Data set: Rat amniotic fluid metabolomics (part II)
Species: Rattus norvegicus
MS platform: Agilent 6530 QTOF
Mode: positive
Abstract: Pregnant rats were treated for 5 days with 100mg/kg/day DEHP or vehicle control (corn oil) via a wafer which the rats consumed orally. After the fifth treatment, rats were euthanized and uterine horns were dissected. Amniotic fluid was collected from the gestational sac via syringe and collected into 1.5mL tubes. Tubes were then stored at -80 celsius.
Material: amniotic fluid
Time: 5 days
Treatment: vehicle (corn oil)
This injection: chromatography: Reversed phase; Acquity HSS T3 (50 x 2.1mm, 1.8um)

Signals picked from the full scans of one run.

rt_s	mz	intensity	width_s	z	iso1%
82	201.567	2.7e3	6	-	-
82	138.052	2.3e3	9	-	-
83	189.007	5.0e3	8	-	-
83	274.095	3.0e3	15	-	-
83	142.999	2.6e3	4	-	-
83	160.096	3.0e3	8	-	-
83	184.030	2.5e3	4	-	-
84	344.133	2.3e3	6	-	-
84	142.942	3.2e3	15	-	-
85	231.084	3.3e3	10	-	-
85	307.046	2.5e3	16	-	-
85	241.154	6.7e3	14	1	18
85	249.053	2.1e3	10	-	-
86	203.052	5.8e3	17	-	-
86	405.189	3.8e3	11	-	-
86	305.104	3.0e3	4	-	-
86	188.056	2.5e3	7	-	-
87	186.112	5.9e3	7	1	16
87	281.080	2.8e3	5	-	-
87	236.114	2.2e3	5	-	-
88	301.143	8.2e3	10	-	-
88	454.220	6.2e3	11	-	-
88	329.143	2.7e3	12	-	-
88	285.178	4.1e3	11	-	-
88	166.073	3.6e3	8	-	-
88	447.204	3.5e3	10	-	-
88	135.108	2.7e3	13	-	-
88	440.232	2.4e3	9	-	-
88	578.298	2.3e3	9	-	-
88	385.128	2.3e3	6	-	-
88	549.344	2.2e3	11	-	-
89	135.111	3.0e3	5	-	-
89	366.690	2.3e3	9	-	-
89	476.200	2.3e3	11	-	-
89	174.124	2.2e3	5	-	-
89	134.212	2.2e3	8	-	-
90	399.112	7.8e3	12	1	19
90	258.109	6.0e3	5	-	-
90	112.051	5.7e3	8	-	-
90	280.092	6.9e3	8	-	-
91	421.094	3.6e3	15	-	-
91	347.150	4.4e3	11	-	-
91	469.186	2.2e3	10	-	-
92	438.249	2.3e3	9	-	-
92	216.054	9.1e3	13	1	13
92	470.192	2.7e3	11	-	-
92	438.254	2.1e3	10	-	-
93	448.209	4.0e3	10	1	31
93	418.250	2.2e3	10	-	-
93	228.084	6.2e3	5	-	-
93	269.088	2.1e3	20	-	-
94	277.175	2.0e3	6	-	-
94	146.081	9.4e3	7	-	-
94	431.211	3.7e3	6	-	-
94	278.128	2.0e3	7	-	-
95	291.070	9.0e3	17	-	-
95	251.064	8.2e3	17	-	-
95	249.056	3.3e3	5	-	-
95	306.132	2.1e3	5	-	-
96	189.008	3.6e3	5	-	-
96	184.028	2.4e3	4	-	-
96	218.139	1.2e4	4	1	13
96	128.070	3.8e3	17	-	-
97	129.064	2.1e3	4	-	-
97	183.148	2.1e3	7	-	-
98	211.054	2.3e3	5	-	-
98	215.138	2.0e3	5	-	-
99	140.070	3.0e3	6	-	-
99	105.528	1.2e4	6	-	-
99	150.052	9.2e3	5	2	13
99	126.038	7.9e3	3	-	-
99	194.117	5.2e3	47	-	-
100	215.027	9.4e3	6	-	-
100	130.069	5.8e3	4	-	-
100	147.111	5.4e3	43	-	-
100	85.015	4.0e3	7	-	-
100	299.092	2.5e3	5	-	-
101	144.064	2.6e3	5	-	-
101	72.081	6.8e3	46	-	-
101	138.051	2.0e3	9	-	-
103	174.991	2.9e3	42	-	-
105	269.101	8.3e3	6	-	-
105	221.092	5.6e3	10	-	-
105	223.086	2.3e3	10	-	-
106	115.039	7.1e3	9	-	-
106	100.039	3.0e3	9	-	-
106	136.041	9.2e3	12	-	-
106	147.075	3.9e3	20	-	-
107	173.042	6.1e3	11	-	-
107	141.102	3.3e3	5	-	-
107	120.065	2.1e3	28	-	-
107	191.026	2.0e3	6	-	-
108	291.070	9.1e3	5	1	16
108	443.128	4.5e3	4	1	30
108	86.060	3.2e3	5	-	-
110	58.065	7.7e3	6	-	-
110	189.132	1.9e3	6	-	-
110	145.034	7.6e3	5	-	-
110	276.144	6.2e3	12	-	-
110	295.158	3.9e3	11	-	-
111	186.058	2.2e3	11	-	-
111	178.122	3.0e3	28	-	-
111	206.045	2.4e3	10	-	-
112	157.083	2.6e3	6	-	-
112	177.949	2.4e3	42	-	-
113	151.037	2.0e3	4	-	-
113	126.979	3.5e3	17	-	-
115	132.003	2.9e3	41	-	-
115	249.054	2.3e3	5	-	-
115	189.127	2.3e3	5	-	-
115	240.087	2.2e3	12	-	-
115	144.988	2.3e3	46	-	-
115	297.109	2.0e3	4	-	-
116	375.116	3.6e3	3	1	15
116	155.080	3.1e3	13	-	-
117	262.164	2.6e3	7	-	-
118	212.092	7.4e3	6	1	18
118	130.085	2.3e3	37	-	-
121	150.059	2.5e3	5	-	-
121	142.965	3.8e3	43	-	-
121	280.106	3.1e3	8	-	-
122	274.154	2.8e3	17	-	-
123	97.970	3.1e3	45	-	-
123	126.088	2.5e3	7	-	-
124	169.047	9.1e3	4	-	-
126	147.060	6.1e3	6	-	-
126	187.040	2.6e3	9	-	-
126	293.072	1.9e3	5	-	-
128	228.083	2.2e3	5	-	-
129	136.074	7.9e3	9	-	-
130	231.074	8.2e3	8	-	-
130	94.065	6.2e3	8	-	-
130	163.086	4.5e3	8	-	-
130	227.138	2.1e3	18	-	-
130	146.069	2.1e3	7	-	-
131	161.018	2.6e3	14	-	-
132	196.028	3.4e3	15	-	-
132	240.085	1.9e3	8	-	-
133	245.149	5.6e3	15	-	-
133	228.084	2.4e3	4	-	-
134	241.154	3.6e3	6	1	21
134	185.041	2.6e3	11	-	-
134	203.053	3.1e3	32	-	-
135	226.107	3.3e3	4	-	-
135	151.095	2.0e3	12	-	-
136	144.102	2.6e3	9	-	-
137	110.009	4.0e3	45	-	-
137	217.153	2.6e3	7	-	-
138	172.977	1.1e4	44	1	9
138	158.003	5.4e3	45	-	-
140	182.985	4.7e3	44	-	-
140	272.135	2.3e3	17	-	-
141	126.981	4.4e3	27	-	-
141	167.013	5.0e3	43	-	-
141	298.115	2.6e3	4	-	-
141	178.123	2.2e3	11	-	-
143	175.084	3.4e3	11	-	-
144	263.041	2.0e3	3	-	-
147	204.005	4.4e3	9	-	-
147	720.077	2.0e3	7	-	-
147	685.265	3.3e3	6	1	49
147	462.613	2.0e3	7	2	79
147	946.254	1.9e3	7	-	-
148	467.051	2.9e3	8	-	-
148	542.158	2.6e3	6	1	39
148	178.087	2.2e3	10	-	-
148	575.121	2.1e3	7	2	50
148	265.977	2.1e3	10	-	-
148	578.132	1.2e4	7	1	31
148	331.131	8.2e3	7	1	26
148	148.042	7.1e3	8	-	-
148	107.017	6.0e3	8	-	-
148	765.204	6.0e3	7	1	39
148	451.621	5.9e3	6	2	50
148	572.119	5.5e3	7	1	37
148	584.146	4.7e3	7	-	-
148	759.187	4.5e3	7	1	43
148	550.138	4.0e3	7	-	-
148	571.115	3.7e3	7	-	-
148	737.202	3.6e3	7	1	45
148	714.218	3.3e3	6	-	-
148	484.594	2.7e3	7	2	49
148	93.039	2.3e3	8	-	-
148	562.163	2.1e3	6	-	-
148	564.128	2.0e3	7	2	61
149	397.080	7.9e3	7	1	25
149	549.134	3.2e3	8	-	-
149	758.186	2.4e3	6	-	-
149	594.106	2.4e3	8	-	-
149	540.178	2.3e3	7	-	-
149	538.159	2.2e3	6	-	-
149	585.139	2.0e3	7	-	-
150	169.059	5.0e3	7	-	-
151	320.062	6.3e3	6	1	17
151	298.080	3.8e3	7	-	-
151	237.052	6.4e3	5	-	-
151	239.047	3.1e3	4	-	-
153	118.053	6.8e3	7	-	-
153	194.082	3.1e3	11	-	-
160	72.081	4.0e3	52	-	-
161	86.097	9.0e3	29	-	-
161	96.961	2.2e3	26	-	-
161	145.039	1.9e3	3	-	-
163	116.070	3.7e3	152	-	-
163	227.102	1.9e3	8	-	-
164	128.067	2.2e3	7	-	-
164	161.539	6.0e3	4	-	-
164	145.044	2.0e3	3	-	-
165	127.049	1.2e4	8	-	-
165	140.068	2.8e3	18	-	-
165	147.112	2.3e3	14	-	-
165	254.136	4.2e3	7	1	18
166	168.065	2.7e3	4	-	-
167	157.083	2.1e3	8	-	-
168	250.094	8.3e3	4	1	13
168	227.655	5.6e3	15	-	-
168	211.106	3.3e3	9	-	-
169	169.096	6.3e3	8	-	-
169	221.091	4.2e3	8	-	-
169	143.959	2.0e3	15	-	-
169	145.044	2.1e3	6	-	-
169	143.034	1.9e3	18	-	-
170	199.107	5.4e3	8	-	-
171	310.129	2.5e3	8	-	-
171	328.140	9.3e3	8	-	-
171	182.985	5.1e3	37	-	-
171	97.971	3.0e3	21	-	-
172	129.978	2.0e3	16	-	-
172	126.981	5.1e3	34	-	-
172	61.010	2.5e3	9	-	-
173	170.989	2.0e3	21	-	-
173	329.143	1.9e3	7	-	-
173	194.117	4.7e3	28	-	-
173	189.125	2.0e3	11	-	-
174	158.003	5.2e3	41	-	-
174	144.987	2.1e3	28	-	-
175	267.079	3.1e3	7	-	-
175	167.092	2.9e3	4	-	-
177	211.562	3.3e3	4	-	-
177	227.138	2.1e3	3	-	-
178	202.141	1.2e4	4	1	18
179	299.094	4.7e3	4	-	-
179	151.046	2.5e3	6	-	-
179	144.101	2.0e3	8	-	-
179	326.146	2.5e3	6	-	-
179	651.174	2.4e3	5	1	41
180	188.568	3.5e3	5	-	-
180	223.114	2.1e3	8	-	-
180	283.123	6.7e3	6	1	23
181	158.032	3.6e3	4	-	-
182	167.084	2.3e3	8	-	-
184	227.104	2.5e3	4	-	-
184	468.196	2.8e3	4	1	25
185	171.063	4.4e3	6	-	-
186	126.087	2.8e3	14	-	-
186	419.183	4.1e3	6	1	27
187	200.072	1.2e4	6	1	14
187	147.112	2.2e3	22	-	-
188	120.531	4.6e3	17	-	-
188	100.112	2.5e3	7	-	-
189	146.117	8.8e3	6	-	-
189	264.083	5.6e3	24	-	-
189	116.032	2.0e3	12	-	-
191	158.031	3.9e3	20	2	14
191	367.621	2.6e3	16	-	-
194	111.526	5.6e3	19	-	-
194	520.176	5.5e3	11	1	31
194	279.086	3.2e3	3	-	-
194	299.092	7.0e3	24	1	21
194	155.118	2.4e3	8	-	-
195	115.539	2.2e3	19	-	-
195	152.046	2.3e3	14	-	-
195	149.028	1.9e3	6	-	-
195	156.045	1.9e3	4	-	-
196	290.082	5.7e3	14	-	-
196	734.232	4.7e3	15	1	42
196	151.050	2.8e3	11	-	-
196	142.061	2.4e3	10	-	-
196	134.063	2.2e3	2	-	-
196	384.116	1.2e4	7	-	-
196	315.063	5.0e3	15	-	-
196	359.191	4.3e3	14	-	-
196	241.090	3.1e3	12	2	30
196	718.266	2.9e3	15	1	40
196	231.102	2.3e3	11	-	-
196	750.203	2.0e3	13	-	-
197	492.141	1.1e4	4	-	-
197	696.286	7.8e3	5	1	33
197	499.158	7.2e3	15	-	-
197	481.170	5.1e3	9	-	-
197	184.097	4.9e3	13	-	-
197	319.036	4.7e3	14	-	-
197	274.038	3.0e3	14	-	-
197	749.196	2.2e3	4	-	-
197	505.174	2.0e3	14	-	-
197	314.057	2.0e3	8	-	-
197	150.551	9.4e3	19	-	-
197	740.249	2.8e3	14	1	41
198	259.070	4.9e3	16	-	-
200	301.067	5.2e3	10	1	19
201	158.997	2.0e3	18	-	-
202	279.133	4.1e3	13	-	-
203	923.017	2.1e3	4	-	-
203	178.121	2.5e3	20	1	17
203	140.069	2.2e3	12	-	-
206	126.982	5.4e3	17	-	-
206	100.112	7.3e3	6	-	-
207	147.116	2.8e3	6	-	-
208	193.094	2.9e3	6	-	-
209	61.008	2.8e3	11	-	-
209	143.995	2.3e3	15	-	-
209	143.959	2.1e3	18	-	-
209	203.028	2.4e3	8	-	-
210	175.119	2.0e3	8	-	-
212	256.076	3.9e3	5	-	-
212	278.059	3.1e3	6	-	-
212	195.121	2.1e3	9	-	-
213	217.104	9.9e3	8	-	-
213	170.061	2.6e3	7	-	-
213	249.062	2.2e3	7	-	-
214	413.179	1.0e4	5	1	24
214	130.066	6.8e3	8	-	-
214	147.060	6.5e3	6	1	13
214	197.128	5.5e3	6	-	-
214	243.054	5.3e3	8	-	-
214	133.081	4.9e3	5	-	-
214	449.133	3.3e3	7	1	30
214	131.065	3.3e3	7	-	-
214	196.098	3.0e3	7	-	-
214	147.109	2.3e3	9	-	-
214	289.050	1.0e4	7	1	18
214	653.220	8.0e3	6	1	41
214	651.225	6.5e3	6	1	55
214	161.086	6.5e3	7	-	-
214	143.071	3.9e3	5	-	-
214	221.100	2.1e3	4	-	-
215	144.080	7.5e3	7	-	-
215	431.169	7.0e3	7	1	32
215	145.077	3.7e3	8	-	-
215	247.128	2.5e3	14	-	-
215	447.136	4.7e3	7	-	-
215	142.064	2.1e3	7	-	-
215	90.056	1.9e3	6	-	-
216	160.091	3.0e3	7	-	-
218	312.131	6.0e3	8	-	-
218	126.981	4.8e3	4	-	-
219	334.113	1.1e4	4	1	13
220	460.195	2.9e3	4	1	24
220	194.077	2.3e3	4	-	-
221	132.102	1.1e4	93	-	-
221	143.997	2.9e3	12	-	-
222	181.084	2.6e3	6	-	-
223	89.531	7.7e3	5	-	-
223	367.153	2.5e3	6	-	-
223	201.044	7.1e3	5	1	12
223	140.073	4.1e3	4	-	-
223	98.537	2.6e3	5	-	-
225	197.128	3.2e3	5	-	-
225	130.003	2.0e3	30	-	-
226	219.054	2.8e3	6	-	-
227	144.987	2.1e3	67	-	-
227	304.151	2.0e3	6	-	-
228	111.010	2.2e3	7	-	-
228	131.523	3.4e3	6	-	-
228	143.035	1.9e3	19	-	-
229	97.970	3.3e3	98	-	-
231	136.059	2.6e3	5	-	-
231	143.960	2.3e3	30	-	-
231	127.034	2.2e3	9	-	-
232	461.214	4.7e3	3	1	25
232	143.999	2.5e3	7	-	-
234	158.994	2.2e3	7	-	-
234	185.128	7.6e3	6	1	13
234	153.138	3.1e3	4	-	-
234	272.137	2.2e3	10	-	-
236	143.996	2.7e3	9	-	-
237	142.966	3.9e3	34	-	-
237	132.004	3.6e3	95	-	-
238	304.166	2.6e3	5	-	-
238	234.080	2.4e3	27	-	-
241	129.979	2.9e3	62	-	-
241	178.083	2.7e3	6	-	-
241	178.119	2.0e3	6	-	-
243	170.990	2.0e3	10	-	-
244	181.085	3.5e3	5	-	-
244	158.995	2.0e3	9	-	-
245	304.176	3.4e3	8	1	16
246	224.095	2.2e3	12	-	-
246	143.994	2.6e3	4	-	-
246	229.152	2.4e3	9	-	-
247	187.094	3.7e3	6	-	-
248	286.139	2.8e3	4	1	28
248	195.113	1.2e4	6	1	13
248	286.141	2.8e3	10	1	27
249	236.128	6.4e3	5	1	18
249	229.155	2.5e3	10	-	-
250	171.113	1.9e3	4	-	-
250	139.073	4.3e3	5	-	-
250	140.069	2.4e3	51	-	-
251	143.998	2.5e3	5	-	-
